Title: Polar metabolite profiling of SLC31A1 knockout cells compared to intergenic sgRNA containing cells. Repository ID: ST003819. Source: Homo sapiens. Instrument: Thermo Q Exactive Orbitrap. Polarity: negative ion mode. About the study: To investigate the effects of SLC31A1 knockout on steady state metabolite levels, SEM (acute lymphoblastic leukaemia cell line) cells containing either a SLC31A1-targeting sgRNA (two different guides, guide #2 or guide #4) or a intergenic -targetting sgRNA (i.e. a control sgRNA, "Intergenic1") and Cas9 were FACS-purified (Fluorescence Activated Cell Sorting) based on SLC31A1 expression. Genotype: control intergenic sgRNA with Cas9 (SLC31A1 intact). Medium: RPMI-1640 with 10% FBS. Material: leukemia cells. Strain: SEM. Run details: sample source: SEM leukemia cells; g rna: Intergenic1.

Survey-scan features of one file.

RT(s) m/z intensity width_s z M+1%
490 353.009 8.6e4 14 - -
490 224.020 8.4e4 10 - -
491 349.014 6.8e5 10 1 19
491 362.986 3.9e5 7 - -
491 305.032 3.2e5 9 - -
491 276.041 2.5e5 14 - -
491 363.037 1.9e5 10 - -
491 345.075 1.3e5 6 - -
491 183.030 1.2e5 19 - -
491 266.002 1.1e5 13 - -
491 331.047 1.1e5 8 - -
491 323.043 1.0e5 8 - -
493 266.998 4.7e5 12 - -
493 373.069 4.2e5 7 - -
493 362.054 4.2e5 14 - -
493 197.999 2.0e5 21 - -
493 262.950 1.9e5 13 - -
493 391.969 1.5e5 7 - -
493 341.051 1.3e5 13 - -
493 159.030 8.4e4 10 - -
494 106.996 1.1e6 9 - -
494 332.043 6.0e5 9 - -
494 365.084 5.8e5 7 - -
494 290.056 3.1e5 15 - -
494 247.063 2.8e5 9 - -
494 558.998 1.8e5 13 - -
494 187.042 1.4e5 7 - -
494 120.999 1.3e5 24 - -
494 431.031 1.2e5 5 - -
494 258.023 1.1e5 8 - -
494 333.028 9.7e4 7 - -
495 375.085 3.0e5 6 - -
495 189.021 1.8e5 15 - -
495 338.051 1.7e5 8 - -
495 100.040 1.2e5 56 - -
496 291.053 1.4e6 10 1 12
496 165.029 1.1e6 7 - -
496 593.959 4.0e5 20 - -
496 394.009 3.7e5 17 - -
496 164.982 3.0e5 15 - -
